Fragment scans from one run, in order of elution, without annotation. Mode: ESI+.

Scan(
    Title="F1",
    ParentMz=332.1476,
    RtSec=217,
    peak_list=[
    (149.0505,1000),
    (105.0223,205),
    (188.9474,116),
    (215.1478,108),
    (310.9248,103),
    (330.1844,103),
    (202.9876,93),
    (245.8613,91),
    (229.0979,88),
    (327.1751,86),
    (99.0736,84),
    (150.0496,84),
    (75.9570,79),
    (157.0900,75),
    (199.0839,75),
    (330.1447,75),
    (230.0163,71),
    (231.9287,66)
]
)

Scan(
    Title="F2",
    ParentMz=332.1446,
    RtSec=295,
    peak_list=[
    (149.0500,1000),
    (105.0219,414),
    (195.9351,130),
    (206.0778,130),
    (330.1661,123),
    (137.0478,114),
    (303.0809,105),
    (166.1187,103),
    (136.0512,101),
    (177.0120,101),
    (77.0229,99),
    (280.0679,94),
    (97.9251,89),
    (99.0396,87),
    (146.0367,87),
    (178.9799,83),
    (206.8433,78),
    (238.9039,70)
]
)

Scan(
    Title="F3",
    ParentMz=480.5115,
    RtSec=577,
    peak_list=[
    (480.5150,1000),
    (228.2240,310),
    (256.2522,242),
    (337.1063,173),
    (91.0409,133),
    (230.2307,116),
    (184.8813,114),
    (161.0795,113),
    (320.1660,111),
    (339.1012,111),
    (463.2952,109),
    (167.0350,107),
    (231.0519,107),
    (239.0796,103),
    (338.1030,103),
    (406.2909,103),
    (305.1268,96),
    (282.2684,94)
]
)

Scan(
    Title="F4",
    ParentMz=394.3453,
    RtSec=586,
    peak_list=[
    (394.3441,1000),
    (134.0864,606),
    (322.2473,204),
    (323.2599,172),
    (324.2710,86),
    (106.0573,63),
    (351.2140,55),
    (216.1346,52),
    (355.2473,50),
    (236.1377,49),
    (136.1233,48),
    (303.0882,46),
    (164.9194,46),
    (135.0912,44),
    (323.8471,44),
    (237.0459,42),
    (119.0616,41),
    (136.1047,41)
]
)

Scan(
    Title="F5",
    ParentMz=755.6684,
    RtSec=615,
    peak_list=[
    (432.6898,1000),
    (490.6525,580),
    (488.6568,571),
    (430.6926,537),
    (428.6951,324),
    (486.6561,307),
    (434.6866,237),
    (256.8190,224),
    (254.8190,196),
    (485.6984,192),
    (376.7318,179),
    (487.6831,175),
    (436.6882,162),
    (471.1971,162),
    (80.9365,156),
    (372.7447,154),
    (269.1259,151),
    (258.8177,149)
]
)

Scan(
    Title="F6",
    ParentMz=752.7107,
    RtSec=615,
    peak_list=[
    (432.6933,1000),
    (434.6890,716),
    (430.7003,685),
    (256.8170,549),
    (488.6566,364),
    (374.7246,304),
    (428.6936,280),
    (427.7343,275),
    (487.7018,272),
    (485.7051,236),
    (486.6588,231),
    (196.8632,210),
    (376.7303,205),
    (254.8172,183),
    (429.7343,178),
    (489.6895,178),
    (337.0981,171),
    (436.6775,166)
]
)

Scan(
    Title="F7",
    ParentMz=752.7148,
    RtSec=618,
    peak_list=[
    (430.6924,1000),
    (432.6945,627),
    (488.6572,461),
    (486.6577,445),
    (434.6876,367),
    (428.7025,295),
    (254.8175,283),
    (483.6968,256),
    (490.6562,246),
    (429.7354,238),
    (374.7331,227),
    (376.7346,207),
    (372.7357,197),
    (485.6968,180),
    (314.7732,172),
    (242.0458,160),
    (256.8147,160),
    (357.8648,141)
]
)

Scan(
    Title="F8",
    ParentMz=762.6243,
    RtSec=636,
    peak_list=[
    (432.6927,1000),
    (550.6086,780),
    (490.6560,565),
    (548.6074,538),
    (546.6120,442),
    (492.6501,422),
    (254.8241,379),
    (430.6987,371),
    (374.7381,344),
    (552.6124,306),
    (372.7444,288),
    (314.7784,270),
    (434.6946,265),
    (604.5757,260),
    (388.7101,250),
    (376.7314,247),
    (587.5548,247),
    (196.8609,232)
]
)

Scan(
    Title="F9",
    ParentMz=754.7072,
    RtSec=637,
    peak_list=[
    (432.6920,1000),
    (430.6942,832),
    (486.6569,646),
    (376.7265,347),
    (488.6568,338),
    (434.6911,336),
    (541.6609,260),
    (489.6792,221),
    (485.6902,207),
    (254.8189,193),
    (132.0983,179),
    (151.0034,172),
    (256.8134,172),
    (104.0340,170),
    (751.5004,168),
    (431.1042,166),
    (123.0314,163),
    (428.9195,163)
]
)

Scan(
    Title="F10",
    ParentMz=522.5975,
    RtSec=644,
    peak_list=[
    (522.6009,1000),
    (185.0824,115),
    (233.0280,114),
    (261.1029,112),
    (152.8514,109),
    (146.9999,104),
    (212.0370,103),
    (234.9699,103),
    (286.9609,101),
    (177.0789,99),
    (420.2209,99),
    (299.2668,98),
    (124.0726,96),
    (254.0522,90),
    (124.0349,88),
    (121.0901,85),
    (359.9979,82),
    (461.2876,82)
]
)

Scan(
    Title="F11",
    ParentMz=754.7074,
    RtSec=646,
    peak_list=[
    (430.6889,1000),
    (488.6555,746),
    (432.6900,563),
    (490.6510,453),
    (374.7318,423),
    (434.6902,415),
    (485.6942,364),
    (544.6165,344),
    (428.6950,319),
    (376.7242,289),
    (436.6936,279),
    (372.7367,224),
    (486.6606,218),
    (256.8172,197),
    (430.7265,183),
    (559.5189,144),
    (198.8541,136),
    (480.8075,132)
]
)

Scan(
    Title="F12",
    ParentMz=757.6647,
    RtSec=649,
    peak_list=[
    (490.6503,1000),
    (546.6083,844),
    (434.6898,466),
    (492.6576,443),
    (428.6996,291),
    (432.6933,268),
    (256.8185,241),
    (548.6133,227),
    (374.7298,224),
    (372.7326,222),
    (544.6185,210),
    (430.7009,189),
    (487.6921,177),
    (80.9347,175),
    (545.6577,173),
    (370.7361,162),
    (254.8179,160),
    (486.6541,154)
]
)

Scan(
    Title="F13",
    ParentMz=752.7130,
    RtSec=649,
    peak_list=[
    (430.6967,1000),
    (488.6540,815),
    (432.6928,607),
    (434.6887,607),
    (486.6547,403),
    (256.8127,333),
    (490.6518,309),
    (428.6956,289),
    (483.6971,281),
    (487.6959,279),
    (372.7396,272),
    (427.7325,269),
    (374.7325,250),
    (485.7032,236),
    (484.7352,226),
    (314.7767,204),
    (376.7243,188),
    (221.1344,168)
]
)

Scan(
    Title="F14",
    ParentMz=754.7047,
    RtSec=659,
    peak_list=[
    (490.6524,1000),
    (430.6937,809),
    (488.6533,776),
    (434.6900,758),
    (432.6917,721),
    (374.7395,461),
    (376.7318,458),
    (486.6630,431),
    (544.6159,302),
    (487.6922,286),
    (256.8136,265),
    (372.7330,249),
    (485.6977,247),
    (492.6556,244),
    (381.7571,219),
    (124.0876,217),
    (428.6984,198),
    (196.8608,171)
]
)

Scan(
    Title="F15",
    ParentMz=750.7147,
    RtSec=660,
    peak_list=[
    (430.6933,1000),
    (432.6915,717),
    (374.7279,505),
    (434.6931,297),
    (372.7340,266),
    (369.7781,246),
    (370.7348,224),
    (484.7318,221),
    (376.7309,217),
    (371.7685,214),
    (424.7834,203),
    (482.7422,203),
    (428.7007,201),
    (256.8166,195),
    (427.7353,190),
    (429.7344,186),
    (488.6559,179),
    (316.7748,177)
]
)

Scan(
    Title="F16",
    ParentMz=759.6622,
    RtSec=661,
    peak_list=[
    (488.6549,1000),
    (434.6898,554),
    (490.6509,551),
    (546.6132,512),
    (544.6129,444),
    (256.8138,383),
    (432.6917,336),
    (548.6085,325),
    (374.7318,299),
    (430.6971,276),
    (357.8680,270),
    (254.8166,257),
    (550.6007,207),
    (258.8062,194),
    (370.7341,194),
    (375.0603,192),
    (312.7764,189),
    (374.3869,184)
]
)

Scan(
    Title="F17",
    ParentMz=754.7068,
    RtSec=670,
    peak_list=[
    (488.6542,1000),
    (432.6917,962),
    (430.6918,801),
    (428.7085,538),
    (434.6907,484),
    (490.6549,470),
    (436.6918,437),
    (483.7041,432),
    (546.6152,391),
    (370.7384,377),
    (544.6161,363),
    (486.6686,331),
    (376.7353,292),
    (372.7404,262),
    (543.6569,254),
    (196.8584,251),
    (374.7394,197),
    (139.1789,188)
]
)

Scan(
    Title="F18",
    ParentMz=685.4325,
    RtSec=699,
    peak_list=[
    (685.4366,1000),
    (225.0390,308),
    (239.0908,308),
    (361.0291,269),
    (355.0700,249),
    (357.0646,226),
    (429.0815,176),
    (322.0323,169),
    (356.0728,169),
    (362.0288,167),
    (151.0522,155),
    (196.8607,155),
    (299.0642,151),
    (430.0836,151),
    (230.9580,148),
    (359.0268,148),
    (296.1070,144),
    (320.0982,144)
]
)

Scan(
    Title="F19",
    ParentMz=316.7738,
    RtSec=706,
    peak_list=[
    (82.9307,1000),
    (315.1723,607),
    (278.1384,483),
    (198.8538,469),
    (198.1787,455),
    (138.8996,448),
    (149.0502,435),
    (139.0847,421),
    (140.8943,421),
    (175.0470,421),
    (80.9310,407),
    (238.1210,393),
    (279.1438,393),
    (275.1560,386),
    (227.1279,372),
    (104.9890,365),
    (173.0512,365),
    (255.2025,365)
]
)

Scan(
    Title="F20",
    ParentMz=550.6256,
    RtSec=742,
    peak_list=[
    (550.6253,1000),
    (235.0911,179),
    (289.1429,177),
    (121.0066,170),
    (316.9903,170),
    (224.0618,159),
    (147.0067,150),
    (298.3484,150),
    (202.0909,143),
    (197.0696,137),
    (406.1704,135),
    (87.0302,128),
    (148.0008,128),
    (254.0451,126),
    (80.9347,124),
    (196.8586,124),
    (125.0062,119),
    (209.0653,119)
]
)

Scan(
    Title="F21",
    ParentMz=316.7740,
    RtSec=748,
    peak_list=[
    (80.9353,1000),
    (149.0554,577),
    (256.1177,571),
    (255.1618,446),
    (150.0606,411),
    (236.1012,406),
    (199.1150,383),
    (140.8930,366),
    (315.2181,366),
    (192.8313,360),
    (188.1424,343),
    (273.1554,337),
    (105.0178,332),
    (153.1018,326),
    (200.8514,326),
    (179.0468,314),
    (178.0905,309),
    (215.1160,303)
]
)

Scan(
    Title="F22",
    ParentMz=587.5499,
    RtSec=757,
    peak_list=[
    (587.5456,1000),
    (459.3247,167),
    (269.0905,156),
    (241.1037,148),
    (138.9016,139),
    (384.1436,137),
    (90.9633,135),
    (194.1174,135),
    (233.1055,135),
    (429.2085,126),
    (200.0027,122),
    (205.8789,122),
    (290.1517,122),
    (343.1993,117),
    (255.9281,115),
    (218.9117,113),
    (269.2373,113),
    (279.0917,113)
]
)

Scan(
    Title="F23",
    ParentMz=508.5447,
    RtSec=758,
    peak_list=[
    (508.5451,1000),
    (256.2652,113),
    (209.0710,82),
    (245.1107,58),
    (205.8783,55),
    (463.5472,50),
    (325.3261,46),
    (136.0305,45),
    (239.1316,45),
    (102.0802,45),
    (222.0814,45),
    (175.1156,41),
    (216.9097,41),
    (506.4205,41),
    (270.2780,41),
    (228.2140,40),
    (340.3796,40),
    (163.0457,39)
]
)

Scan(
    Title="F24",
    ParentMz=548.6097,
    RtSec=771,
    peak_list=[
    (233.0198,1000),
    (254.8197,930),
    (196.8585,887),
    (200.8549,845),
    (258.8134,726),
    (256.8144,542),
    (489.2651,507),
    (252.9638,500),
    (168.0303,486),
    (112.8875,465),
    (82.9395,451),
    (524.2715,430),
    (337.1045,408),
    (338.1094,408),
    (546.3773,408),
    (213.9132,401),
    (323.0996,401),
    (431.2316,401)
]
)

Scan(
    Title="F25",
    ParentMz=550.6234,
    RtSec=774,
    peak_list=[
    (550.6282,1000),
    (258.8146,223),
    (256.8097,197),
    (267.1204,187),
    (196.8546,185),
    (548.2298,178),
    (188.0249,171),
    (198.8483,149),
    (138.8971,147),
    (140.8960,142),
    (251.0910,140),
    (187.9977,135),
    (215.0778,133),
    (223.9396,133),
    (250.9871,133),
    (317.0927,133),
    (469.3816,130),
    (254.8193,126)
]
)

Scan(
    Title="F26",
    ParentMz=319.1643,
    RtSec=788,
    peak_list=[
    (319.1655,1000),
    (213.1092,413),
    (236.0989,175),
    (238.1033,144),
    (237.1121,133),
    (105.0769,111),
    (192.1530,108),
    (107.0486,97),
    (260.1429,97),
    (214.0841,95),
    (238.1309,91),
    (137.0878,89),
    (124.0756,88),
    (145.0681,88),
    (233.1417,87),
    (215.0876,85),
    (274.2639,85),
    (276.1172,84)
]
)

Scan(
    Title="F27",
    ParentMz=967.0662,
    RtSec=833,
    peak_list=[
    (922.0058,1000),
    (923.0090,327),
    (756.3518,143),
    (857.2223,139),
    (490.5537,132),
    (354.0803,124),
    (869.6461,120),
    (168.0252,117),
    (307.3315,107),
    (547.7593,107),
    (767.6389,103),
    (819.4569,103),
    (125.0193,96),
    (755.5757,94),
    (922.1268,94),
    (748.8318,92),
    (921.6708,92),
    (438.8351,90)
]
)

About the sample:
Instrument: maXis
This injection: run type: blank; method: maXis QTOF
Title: Coral Interface Metabolomics
